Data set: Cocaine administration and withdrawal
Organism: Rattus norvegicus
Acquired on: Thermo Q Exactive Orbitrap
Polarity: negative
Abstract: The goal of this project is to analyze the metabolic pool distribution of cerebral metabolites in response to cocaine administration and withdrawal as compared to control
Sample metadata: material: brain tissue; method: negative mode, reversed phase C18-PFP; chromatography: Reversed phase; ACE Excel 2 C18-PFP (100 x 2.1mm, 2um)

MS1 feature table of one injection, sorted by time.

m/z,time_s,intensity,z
391.0,42,3.6e4,-
257.1,42,2.7e4,-
102.1,42,2.3e4,-
369.1,42,2.1e4,-
228.2,42,1.6e4,-
713.0,42,9.1e3,-
385.0,42,4.6e4,-
379.0,42,3.3e4,-
544.0,42,3.1e4,1
189.1,42,2.4e4,-
730.6,42,1.5e4,-
205.1,42,1.4e4,-
699.5,42,1.1e4,-
540.7,43,5.0e4,-
708.4,43,4.1e4,1
714.8,43,3.6e4,1
676.2,43,3.2e4,-
540.2,43,2.3e4,-
844.7,43,4.8e4,1
692.5,43,3.2e4,-
689.1,43,2.5e4,1
844.2,43,2.2e4,-
671.7,43,2.1e4,-
97.0,43,1.1e4,-
531.1,43,8.5e3,-
723.0,43,5.1e3,-
688.7,44,2.0e4,-
328.0,44,1.7e4,-
882.3,44,1.4e4,-
470.1,44,1.3e4,-
384.0,44,1.0e4,-
548.0,44,8.8e3,-
475.1,44,7.4e3,-
338.2,44,5.8e3,-
675.0,44,5.3e3,-
669.8,44,4.1e4,-
323.1,44,3.4e4,1
501.9,44,2.6e4,-
701.9,44,1.8e4,-
850.6,44,1.5e4,1
552.1,44,1.1e4,-
539.2,44,8.9e3,-
432.3,44,8.9e3,-
290.2,44,7.3e3,-
533.1,44,5.8e3,-
856.7,44,2.6e4,1
490.9,44,1.2e4,-
874.9,44,1.1e4,-
522.1,44,6.3e3,-
386.9,45,5.5e4,-
221.1,45,5.2e4,-
281.0,45,4.1e4,-
355.2,45,2.5e4,1
697.1,45,2.0e4,-
664.9,45,1.7e4,1
247.1,45,1.6e4,-
523.3,45,1.6e4,-
721.0,45,1.5e4,1
696.1,45,1.2e4,-
326.1,45,7.9e3,-
955.0,45,7.0e3,-
787.0,45,5.2e3,-
354.2,45,3.3e4,-
423.2,45,2.0e4,-
439.1,45,1.9e4,-
456.1,45,1.6e4,-
707.1,45,1.2e4,1
561.9,45,1.0e4,-
529.2,45,9.1e3,-
129.1,45,7.4e3,-
530.2,45,6.6e3,-
401.1,45,6.1e3,-
786.1,45,5.9e3,-
613.1,45,5.5e3,-
605.3,45,5.1e3,-
283.2,46,1.4e4,1
671.2,46,9.1e3,-
188.1,46,8.5e3,-
859.1,46,5.7e3,-
220.2,46,5.4e3,-
525.4,46,5.1e3,-
845.0,46,5.2e4,1
362.2,46,1.5e4,-
347.1,46,1.2e4,-
606.1,46,5.7e3,-
158.1,47,2.9e4,-
485.1,47,1.9e4,-
567.1,47,9.9e3,-
159.1,47,9.5e3,-
318.2,47,5.1e3,-
225.1,47,5.5e4,1
658.1,47,3.0e4,1
233.2,47,1.4e4,-
367.1,47,1.0e4,-
729.1,47,8.8e3,-
365.1,48,2.2e4,1
144.1,48,1.9e4,-
443.1,48,1.0e4,-
228.1,48,6.3e3,-
420.1,48,5.8e3,-
